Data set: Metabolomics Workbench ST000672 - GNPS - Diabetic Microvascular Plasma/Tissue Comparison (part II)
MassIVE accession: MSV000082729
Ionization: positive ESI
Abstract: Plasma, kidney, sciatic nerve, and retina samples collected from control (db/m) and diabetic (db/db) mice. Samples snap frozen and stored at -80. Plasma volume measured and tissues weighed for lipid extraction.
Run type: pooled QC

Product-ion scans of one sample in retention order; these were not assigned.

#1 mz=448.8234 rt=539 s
293.1816	3
307.1928	6
321.2109	100
339.2288	2
393.3078	17
448.8240	44

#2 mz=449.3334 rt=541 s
59.0633	41
102.1282	2
125.0044	3
163.0164	1
181.0197	3
321.2088	52
321.2346	1
322.2141	28
366.2054	1
393.3040	4
432.2959	4
449.3351	100

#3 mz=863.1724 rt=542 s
184.0745	34
185.0742	10
186.0748	10
547.4861	10
549.4977	14
563.4644	14
571.4639	26
575.4995	31
589.4914	26
591.4908	17
821.6160	14
827.6924	21
827.7369	12
831.6863	10
844.6876	13
845.6735	30
852.6500	45
853.6550	14
858.6901	100
859.6668	15
859.6988	15
863.1843	63

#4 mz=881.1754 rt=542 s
184.0739	7
697.6096	4
698.6125	3
821.6044	4
822.6127	4
872.7077	100
873.7112	8
881.1851	3

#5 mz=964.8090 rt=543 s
264.2674	8
383.2755	2
399.2684	3
520.5123	4
530.5247	3
546.5261	11
548.5383	15
566.5531	2
601.5008	2
876.7071	3
877.7248	9
882.6431	8
882.6777	4
894.6872	5
895.7115	8
896.7051	2
906.6895	2
906.7022	3
929.7386	3
946.8089	59
961.7318	3
964.8087	100

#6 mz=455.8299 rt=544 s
124.9992	3
181.0249	3
320.2119	2
321.2101	100
407.3205	16
455.8306	36

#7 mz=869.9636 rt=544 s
184.0733	67
185.0741	7
589.4892	7
683.5944	6
686.6137	13
689.6537	8
711.6251	6
808.5776	8
810.5687	12
810.5894	10
810.6205	10
835.6188	9
844.6776	68
845.6835	17
851.7462	8
858.6633	7
859.7012	8
865.6870	9
866.6569	100
867.6490	8
867.6801	8
867.7367	6

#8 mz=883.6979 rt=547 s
184.0733	13
689.6405	3
711.6213	9
835.6151	14
836.6180	3
872.7065	100
873.7111	19
883.6957	19

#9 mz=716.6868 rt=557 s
59.0641	12
121.0995	2
133.0921	2
184.0717	11
184.0916	2
289.2411	3
339.2893	46
356.9755	6
378.2794	15
392.2899	7
411.0186	3
575.4980	41
575.5253	2
575.5440	8
601.5208	100
609.2693	6
643.6276	9
699.4830	14
699.5060	4
699.5475	12
714.3071	13

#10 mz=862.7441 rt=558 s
184.0734	2
547.4721	3
549.4855	6
551.4985	2
563.4659	15
565.4812	7
573.4955	1
575.4988	19
577.5168	8
589.4800	34
591.4969	14
603.5363	3
617.5129	2
677.6335	2
689.6415	1
719.6889	1
721.6917	2
827.6945	1
827.7263	1
845.7189	13
852.6914	1
862.7413	100

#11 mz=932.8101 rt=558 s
184.0736	7
845.6792	3
873.7122	13
874.7153	100
894.6885	4

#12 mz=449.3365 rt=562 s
59.0633	57
321.2171	5
389.2147	2
449.3366	100

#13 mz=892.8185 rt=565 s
339.2884	2
573.4839	8
575.5027	100
577.5179	60
593.5116	6
601.5186	74
603.5332	62
619.5278	7
709.6088	4
833.6006	5
839.7481	7
857.7578	88
875.7672	31

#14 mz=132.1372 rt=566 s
58.0692	13
72.0839	4
74.0633	3
86.0987	97
90.0936	6
100.1130	5
114.1280	7
115.1391	4
132.1396	100

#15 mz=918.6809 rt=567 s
339.2884	3
573.4852	2
599.4999	6
601.5173	91
603.5314	45
617.5088	2
619.5289	7
860.6955	3
865.7652	6
883.7736	100
901.7824	21
918.6938	13

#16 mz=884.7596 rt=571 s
88.1133	10
184.0739	77
185.0768	4
504.3436	5
573.4857	16
575.5031	16
590.4453	5
600.5089	5
601.5280	6
602.5230	5
699.6344	4
711.6309	8
712.6260	11
743.6929	5
835.6101	5
836.6240	15
837.6194	4
866.7668	4
867.7115	19
872.7116	62
873.7088	100
874.7106	56

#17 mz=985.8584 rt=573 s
184.0731	7
504.3514	2
872.6998	3
872.7260	3
886.7178	10
895.8770	3
898.7217	100
898.8016	3
925.6262	3
985.8521	40

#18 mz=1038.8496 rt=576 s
264.2654	2
313.2733	5
339.2895	6
401.2903	3
409.2928	2
427.3024	7
576.5665	3
577.5131	14
592.5669	3
594.5801	44
602.5839	6
612.5906	100
620.5958	20
622.6100	9
638.6070	21
640.6220	18
1003.8715	5
1020.8773	61
1021.8746	3

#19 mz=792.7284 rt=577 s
492.4120	41
493.4198	66
494.4272	69
495.4320	69
496.4437	16
497.4464	15
517.4266	13
518.4255	38
519.4334	66
520.4434	45
521.4507	100
546.4581	33
547.4659	66
548.4756	24
549.4791	42
574.4895	40
575.4931	83
576.5056	42
577.5095	64
602.5209	21
603.5233	42
775.6701	36

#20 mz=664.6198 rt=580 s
252.2653	6
262.2489	4
264.2704	27
282.2782	6
440.2107	3
495.2663	5
496.2734	7
549.4819	11
552.3318	8
552.3698	2
608.3961	7
616.6023	6
628.5980	29
629.5143	4
629.5389	5
646.6068	100
664.6238	21

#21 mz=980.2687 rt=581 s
147.0690	1
207.0314	2
221.0898	2
281.0491	5
281.0601	1
291.2320	3
295.1056	1
341.0175	3
355.0708	9
415.0288	2
415.0400	2
429.0907	11
503.1070	8
655.5197	1
894.7098	2
895.6857	2
895.7349	1
897.6995	1
898.7052	2
963.2816	2
963.7294	22
980.2760	100

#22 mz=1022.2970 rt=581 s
184.0747	6
264.2682	33
265.2674	23
578.5773	16
578.5945	27
586.5864	8
596.6009	100
602.6057	24
603.5804	51
604.5972	16
605.5977	15
620.5966	16
621.6331	8
622.6130	22
631.6097	6
631.6488	11
650.6487	8
1003.8255	21
1003.8709	22
1003.8953	34
1004.8870	85
1018.6097	7

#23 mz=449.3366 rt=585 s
59.0627	84
243.2088	2
449.3362	100

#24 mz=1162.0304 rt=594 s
264.2688	2
630.6191	8
632.6396	2
648.6341	1
1044.8961	1
1056.9127	65
1062.9507	2
1074.9252	21
1096.9149	5
1162.0283	100

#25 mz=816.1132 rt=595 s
125.0013	3
184.0733	100
185.0770	6
631.5695	2
675.6357	2
728.5464	2
814.0718	2

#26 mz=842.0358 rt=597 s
88.1137	17
89.1248	14
184.0737	100
264.2711	10
768.7211	71

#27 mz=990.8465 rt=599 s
88.1132	13
184.0734	2
873.7038	2
874.7172	1
875.7258	2
888.7782	1
889.7413	2
901.7303	1
902.7530	6
902.7949	1
903.7472	24
990.8428	100

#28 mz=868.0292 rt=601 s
88.1139	100
89.1167	22
90.1218	4
116.1458	15
184.0742	9
523.4608	11
563.7957	23
564.8079	10
565.8238	6
580.5187	10
593.5134	6
594.5193	12
684.5684	5
794.7510	15
808.5898	12
850.8036	12
853.7206	7

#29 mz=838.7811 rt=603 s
88.1140	24
522.4616	1
551.4984	2
551.5218	1
561.4880	1
565.5013	1
579.5338	3
653.5339	2
773.5524	1
779.6052	2
791.5378	2
836.0873	1
838.7769	100

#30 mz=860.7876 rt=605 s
560.4739	20
561.4860	70
562.4914	61
563.4974	100
564.5079	15
565.5095	19
573.4860	19
574.4882	27
575.4973	63
576.5099	14
577.5109	20
586.4921	17
587.4975	39
588.5074	18
589.5139	53
599.5041	8
600.5038	33
601.5123	61
602.5223	15
603.5273	24
825.7173	7
843.7353	71
